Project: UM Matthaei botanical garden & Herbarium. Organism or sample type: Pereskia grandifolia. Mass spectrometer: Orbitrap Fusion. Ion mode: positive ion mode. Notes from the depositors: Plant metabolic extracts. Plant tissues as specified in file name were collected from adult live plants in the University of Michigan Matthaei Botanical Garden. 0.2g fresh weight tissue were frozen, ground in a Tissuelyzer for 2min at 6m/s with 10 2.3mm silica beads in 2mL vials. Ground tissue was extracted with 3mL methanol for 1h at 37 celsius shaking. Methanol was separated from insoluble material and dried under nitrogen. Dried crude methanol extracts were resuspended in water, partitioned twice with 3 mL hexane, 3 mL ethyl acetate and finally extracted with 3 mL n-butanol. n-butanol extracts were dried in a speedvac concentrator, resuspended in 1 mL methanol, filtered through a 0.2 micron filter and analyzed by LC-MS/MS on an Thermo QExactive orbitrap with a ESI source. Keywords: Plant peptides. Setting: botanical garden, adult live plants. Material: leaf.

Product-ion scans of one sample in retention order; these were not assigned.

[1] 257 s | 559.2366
80.9714 = 1, 249.1341 = 2, 254.0665 = 1, 317.0823 = 3, 333.0785 = 10, 335.0948 = 3, 470.3638 = 2, 485.1977 = 4, 497.1981 = 8, 499.1794 = 7, 513.1931 = 3, 515.2065 = 5, 541.2263 = 4, 559.2349 = 100

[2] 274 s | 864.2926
85.0289 = 5, 112.8704 = 2, 124.0757 = 16, 126.9286 = 2, 129.0548 = 3, 152.0711 = 4, 287.0550 = 36, 311.0562 = 3, 353.0626 = 4, 386.0986 = 2, 410.1236 = 100, 434.1234 = 3, 474.4619 = 2, 476.1314 = 3, 500.0806 = 2, 502.1476 = 3

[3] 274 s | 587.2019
59.0646 = 3, 160.0506 = 4, 219.0183 = 9, 231.0182 = 10, 232.0627 = 4, 249.0278 = 48, 267.0388 = 12, 289.1103 = 22, 291.0388 = 100, 309.0485 = 11, 329.1056 = 72, 331.1166 = 4, 347.1159 = 5, 361.1328 = 6, 405.2442 = 3, 409.1551 = 4, 421.1532 = 80, 541.1962 = 28

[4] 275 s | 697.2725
70.9015 = 6, 140.0705 = 65, 204.0656 = 100, 206.0812 = 54, 245.0558 = 7, 300.1111 = 19, 313.1182 = 33, 318.1202 = 34, 331.1295 = 15, 336.3593 = 7, 336.3939 = 9, 345.1438 = 58, 356.0463 = 5, 407.4616 = 7, 471.7474 = 6, 649.3776 = 7

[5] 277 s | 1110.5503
164.0708 = 8, 166.0860 = 11, 178.0860 = 6, 179.0710 = 3, 196.0967 = 12, 203.1064 = 3, 220.1330 = 4, 238.1437 = 5, 397.3098 = 4, 574.3884 = 8, 592.3950 = 7, 736.4414 = 3, 754.4534 = 7, 768.4337 = 7, 930.4835 = 23, 1092.5367 = 100, 1110.5439 = 4

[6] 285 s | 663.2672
102.0296 = 4, 156.0656 = 16, 188.0428 = 6, 208.0966 = 38, 216.8223 = 5, 254.9830 = 5, 255.1117 = 25, 283.1074 = 7, 301.1180 = 100, 303.1345 = 7, 305.0659 = 5, 331.1292 = 48, 345.1435 = 24, 363.1546 = 87, 663.2665 = 8

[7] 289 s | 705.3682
164.0709 = 2, 187.9610 = 2, 363.2502 = 10, 529.7803 = 2, 543.3137 = 100, 705.3658 = 64

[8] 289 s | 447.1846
54.8970 = 2, 86.0969 = 21, 99.0812 = 2, 114.8595 = 2, 130.0652 = 6, 175.0867 = 4, 202.1971 = 2, 238.2680 = 2, 281.1312 = 2, 288.1710 = 5, 299.1394 = 10, 316.1661 = 15, 317.0841 = 58, 334.1734 = 3, 393.3702 = 2, 418.8385 = 2, 447.1837 = 100

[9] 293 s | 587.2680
201.9960 = 3, 238.2899 = 2, 293.1723 = 100, 317.0846 = 14, 580.7347 = 2, 587.2668 = 98

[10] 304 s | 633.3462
150.0560 = 2, 158.1381 = 2, 164.8687 = 2, 245.0633 = 5, 289.0527 = 19, 332.0333 = 2, 362.9902 = 2, 367.2819 = 23, 385.2927 = 17, 482.5627 = 2, 547.3450 = 6, 589.3553 = 29, 615.3403 = 4, 633.3452 = 100

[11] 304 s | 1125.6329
84.0813 = 18, 127.1232 = 21, 169.1348 = 2, 170.1185 = 2, 187.1440 = 32, 326.6886 = 2, 331.1875 = 2, 359.8961 = 2, 507.2182 = 65, 525.2333 = 4, 787.5469 = 3, 947.8110 = 2, 1068.0520 = 2, 1125.6316 = 100

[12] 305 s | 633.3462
285.1240 = 26, 289.0524 = 15, 367.2817 = 11, 385.2928 = 11, 589.3557 = 17, 633.3457 = 100

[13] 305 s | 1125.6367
84.0813 = 14, 127.1231 = 17, 151.9273 = 4, 164.0707 = 4, 187.1441 = 46, 231.2268 = 3, 338.0348 = 4, 507.2181 = 100, 525.2282 = 6, 945.5045 = 15, 1101.6140 = 5, 1107.5469 = 14, 1125.6293 = 79

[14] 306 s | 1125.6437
84.0813 = 25, 95.0859 = 1, 127.1231 = 28, 169.1332 = 1, 174.9893 = 1, 187.1439 = 10, 205.1956 = 1, 247.1695 = 1, 391.3484 = 1, 507.2188 = 6, 525.2274 = 3, 592.5360 = 1, 641.0439 = 1, 945.5106 = 1, 963.5832 = 2, 1107.5568 = 1, 1108.6165 = 1, 1125.6302 = 100

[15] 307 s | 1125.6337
84.0814 = 24, 127.1231 = 27, 187.1435 = 8, 495.5071 = 1, 507.2208 = 5, 522.6271 = 1, 525.2327 = 3, 664.8912 = 2, 747.0322 = 2, 963.5775 = 2, 1125.6310 = 100

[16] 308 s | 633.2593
140.0701 = 7, 146.0597 = 3, 148.0756 = 8, 202.2103 = 3, 243.1125 = 8, 285.1232 = 100, 287.1384 = 7, 301.1171 = 14, 303.1335 = 81, 313.1166 = 4, 336.3694 = 4, 367.2837 = 6, 448.1882 = 4, 495.1316 = 53, 497.1460 = 20, 571.2537 = 8, 589.3531 = 7, 633.2554 = 32

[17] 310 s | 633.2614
147.9775 = 6, 191.1795 = 23, 203.1794 = 9, 243.1131 = 8, 285.1229 = 100, 289.0534 = 8, 301.1214 = 8, 303.1336 = 84, 367.2818 = 6, 385.2936 = 12, 429.8660 = 8, 439.3601 = 7, 448.1841 = 7, 456.2541 = 8, 495.1335 = 48, 497.1459 = 20, 589.3514 = 28, 633.2635 = 18

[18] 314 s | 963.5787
70.0657 = 2, 84.0815 = 9, 127.1231 = 10, 132.9547 = 1, 170.1169 = 1, 187.1444 = 5, 201.1641 = 1, 205.1956 = 2, 345.1648 = 10, 363.1765 = 5, 425.8265 = 1, 745.8917 = 2, 946.5569 = 2, 963.5775 = 100

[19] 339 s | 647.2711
57.0273 = 3, 59.9211 = 4, 82.8736 = 4, 140.0716 = 4, 204.0665 = 5, 206.0823 = 9, 243.1138 = 11, 285.1232 = 100, 301.1182 = 10, 303.1337 = 78, 319.9215 = 4, 474.1692 = 8, 615.2435 = 5

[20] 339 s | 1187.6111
84.0450 = 3, 95.0859 = 4, 158.0599 = 6, 171.0918 = 4, 189.1021 = 100, 191.1792 = 4, 201.1638 = 4, 203.1793 = 3, 205.1950 = 8, 249.1239 = 3, 261.1854 = 3, 425.1547 = 4, 439.3574 = 7, 569.1968 = 10, 587.2072 = 8, 1007.5489 = 6, 1169.5999 = 45, 1187.6094 = 45

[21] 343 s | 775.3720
72.9745 = 5, 89.9850 = 5, 245.0635 = 22, 289.0527 = 61, 347.2586 = 10, 365.2659 = 11, 509.3048 = 9, 527.3199 = 12, 569.3281 = 27, 613.3187 = 100, 738.8994 = 7, 775.3643 = 54

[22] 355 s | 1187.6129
82.0915 = 3, 84.0449 = 5, 102.0555 = 7, 189.1023 = 15, 231.1122 = 21, 249.1232 = 50, 260.0761 = 8, 407.1465 = 8, 425.1523 = 4, 439.3590 = 5, 551.1857 = 35, 569.1981 = 100, 587.2079 = 6, 643.7774 = 4, 1169.6060 = 20, 1187.6115 = 23

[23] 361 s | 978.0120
141.0183 = 16, 191.1795 = 40, 192.1830 = 13, 203.1792 = 23, 205.1950 = 21, 247.1688 = 17, 361.0740 = 43, 379.0820 = 14, 393.3516 = 18, 439.3570 = 100, 440.3600 = 77, 441.3644 = 26, 641.4025 = 81, 642.4061 = 59, 643.4084 = 15, 817.4334 = 48, 818.4377 = 49, 819.4385 = 14

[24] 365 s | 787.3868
59.0830 = 3, 126.8302 = 3, 184.0736 = 12, 199.0220 = 5, 217.0314 = 3, 290.2397 = 3, 593.3448 = 8, 611.3556 = 17, 787.3875 = 100

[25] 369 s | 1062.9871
191.1793 = 45, 192.1827 = 17, 201.1639 = 17, 203.1797 = 30, 205.1954 = 29, 206.1984 = 13, 245.0295 = 14, 247.1691 = 26, 248.1721 = 13, 263.0395 = 63, 264.0428 = 22, 393.3519 = 19, 394.3542 = 14, 439.3568 = 100, 440.3599 = 82, 441.3634 = 57, 447.0739 = 13, 903.4373 = 18

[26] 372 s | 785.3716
71.0756 = 2, 95.9999 = 2, 109.9248 = 2, 184.0735 = 22, 185.0767 = 4, 199.0215 = 5, 438.8952 = 3, 471.3933 = 3, 487.3181 = 4, 505.3317 = 4, 515.4873 = 3, 591.3311 = 6, 609.3385 = 12, 655.0281 = 3, 785.3710 = 100

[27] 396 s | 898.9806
149.1325 = 5, 177.1636 = 4, 189.1637 = 8, 191.1793 = 44, 192.1828 = 6, 201.1638 = 9, 203.1794 = 22, 205.1950 = 21, 206.1987 = 3, 217.1952 = 7, 235.1692 = 6, 247.1690 = 20, 249.1846 = 9, 261.1846 = 7, 393.3513 = 12, 394.3548 = 3, 439.3569 = 100, 440.3602 = 34

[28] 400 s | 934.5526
98.0968 = 100, 158.1174 = 15, 388.3512 = 6, 573.4928 = 6, 934.5490 = 87

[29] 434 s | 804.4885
81.0705 = 6, 261.2218 = 6, 290.1752 = 10, 335.2599 = 15, 621.4857 = 7, 642.4357 = 100, 804.4864 = 90

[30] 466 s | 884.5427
473.1939 = 3, 474.2031 = 4, 533.2163 = 17, 534.2231 = 8, 545.2181 = 32, 547.2333 = 21, 548.2360 = 11, 562.2573 = 6, 574.2198 = 3, 593.2739 = 3, 594.2776 = 4, 605.2388 = 33, 606.2466 = 30, 607.2537 = 18, 608.2577 = 16, 852.5152 = 6, 866.5289 = 3, 884.5429 = 100

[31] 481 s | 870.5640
459.2180 = 3, 460.2265 = 2, 492.2553 = 2, 503.2402 = 1, 516.2513 = 1, 519.2396 = 11, 520.2460 = 8, 531.2387 = 10, 533.2546 = 9, 534.2595 = 3, 548.2778 = 5, 560.2395 = 1, 591.2593 = 9, 592.2675 = 23, 593.2751 = 11, 594.2790 = 9, 838.5508 = 2, 870.5634 = 100

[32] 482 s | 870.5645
459.2184 = 3, 460.2285 = 3, 492.2530 = 3, 516.2524 = 1, 519.2394 = 12, 520.2464 = 7, 531.2388 = 11, 532.2451 = 1, 533.2555 = 7, 534.2586 = 3, 548.2786 = 5, 560.2422 = 2, 591.2609 = 9, 592.2676 = 22, 593.2745 = 9, 594.2773 = 7, 838.5383 = 3, 870.5638 = 100

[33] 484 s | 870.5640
459.2178 = 3, 460.2257 = 2, 492.2505 = 2, 516.2521 = 1, 519.2386 = 11, 520.2460 = 8, 531.2385 = 10, 532.2451 = 1, 533.2550 = 7, 534.2582 = 3, 548.2780 = 5, 560.2426 = 1, 591.2599 = 9, 592.2673 = 24, 593.2743 = 11, 594.2793 = 7, 838.5390 = 3, 870.5633 = 100

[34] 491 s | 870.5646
459.2185 = 3, 460.2243 = 2, 492.2543 = 2, 505.2232 = 1, 516.2481 = 1, 519.2393 = 11, 520.2461 = 7, 531.2392 = 11, 533.2540 = 7, 534.2575 = 3, 548.2781 = 6, 560.2396 = 1, 591.2604 = 10, 592.2672 = 22, 593.2740 = 10, 594.2791 = 6, 838.5391 = 3, 870.5634 = 100

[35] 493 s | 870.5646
459.2167 = 3, 460.2256 = 2, 492.2500 = 2, 505.2211 = 1, 516.2532 = 1, 519.2387 = 12, 520.2464 = 7, 531.2389 = 10, 533.2544 = 7, 534.2557 = 3, 548.2778 = 5, 560.2407 = 1, 591.2594 = 9, 592.2670 = 22, 593.2736 = 10, 594.2784 = 6, 838.5412 = 3, 870.5633 = 100

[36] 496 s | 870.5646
459.2174 = 3, 460.2247 = 2, 492.2530 = 2, 505.2220 = 1, 519.2393 = 11, 520.2457 = 7, 531.2388 = 11, 532.2460 = 1, 533.2548 = 7, 534.2573 = 2, 548.2783 = 5, 560.2404 = 1, 591.2595 = 9, 592.2673 = 23, 593.2747 = 8, 594.2787 = 6, 838.5372 = 2, 870.5638 = 100

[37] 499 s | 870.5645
459.2192 = 3, 460.2249 = 2, 492.2526 = 2, 516.2506 = 1, 519.2385 = 11, 520.2459 = 7, 531.2389 = 12, 532.2449 = 1, 533.2548 = 8, 534.2563 = 3, 548.2779 = 6, 560.2403 = 1, 591.2595 = 9, 592.2671 = 23, 593.2734 = 8, 594.2777 = 5, 838.5404 = 3, 870.5635 = 100

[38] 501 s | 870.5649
459.2181 = 3, 460.2238 = 2, 492.2542 = 3, 505.2218 = 1, 519.2390 = 11, 520.2463 = 7, 531.2386 = 13, 532.2451 = 1, 533.2547 = 8, 534.2603 = 3, 548.2777 = 6, 560.2438 = 2, 591.2597 = 10, 592.2671 = 25, 593.2745 = 9, 594.2781 = 6, 838.5406 = 3, 870.5636 = 100

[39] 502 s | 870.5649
459.2173 = 4, 460.2284 = 2, 492.2542 = 2, 516.2505 = 1, 519.2386 = 11, 520.2468 = 8, 531.2391 = 10, 532.2450 = 1, 533.2540 = 6, 534.2571 = 3, 548.2784 = 6, 560.2409 = 2, 591.2599 = 9, 592.2670 = 23, 593.2738 = 8, 594.2791 = 7, 838.5402 = 3, 870.5635 = 100

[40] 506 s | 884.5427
533.2131 = 11, 534.2246 = 7, 545.2173 = 28, 547.2346 = 25, 548.2365 = 18, 562.2585 = 6, 579.2612 = 4, 580.2674 = 4, 593.2749 = 5, 594.2773 = 8, 605.2381 = 29, 606.2457 = 26, 607.2539 = 32, 608.2577 = 27, 852.5190 = 5, 856.5491 = 5, 866.5305 = 6, 884.5433 = 100

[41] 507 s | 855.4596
95.0856 = 3, 182.9969 = 4, 201.0070 = 5, 264.9687 = 8, 282.9793 = 31, 300.9897 = 23, 313.2728 = 14, 317.1793 = 9, 335.2575 = 11, 341.0218 = 6, 359.0321 = 4, 369.2344 = 3, 577.2344 = 84, 595.2458 = 21, 599.2197 = 88, 617.2272 = 10, 618.2595 = 7, 855.4576 = 100

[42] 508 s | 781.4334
184.0730 = 9, 228.9779 = 3, 311.2580 = 8, 317.1784 = 17, 335.1901 = 7, 335.2570 = 10, 373.2049 = 7, 447.1823 = 5, 453.1706 = 8, 465.1903 = 2, 467.1845 = 4, 471.1812 = 20, 503.2101 = 4, 521.2164 = 3, 527.2101 = 5, 545.2202 = 7, 725.4056 = 8, 781.4315 = 100
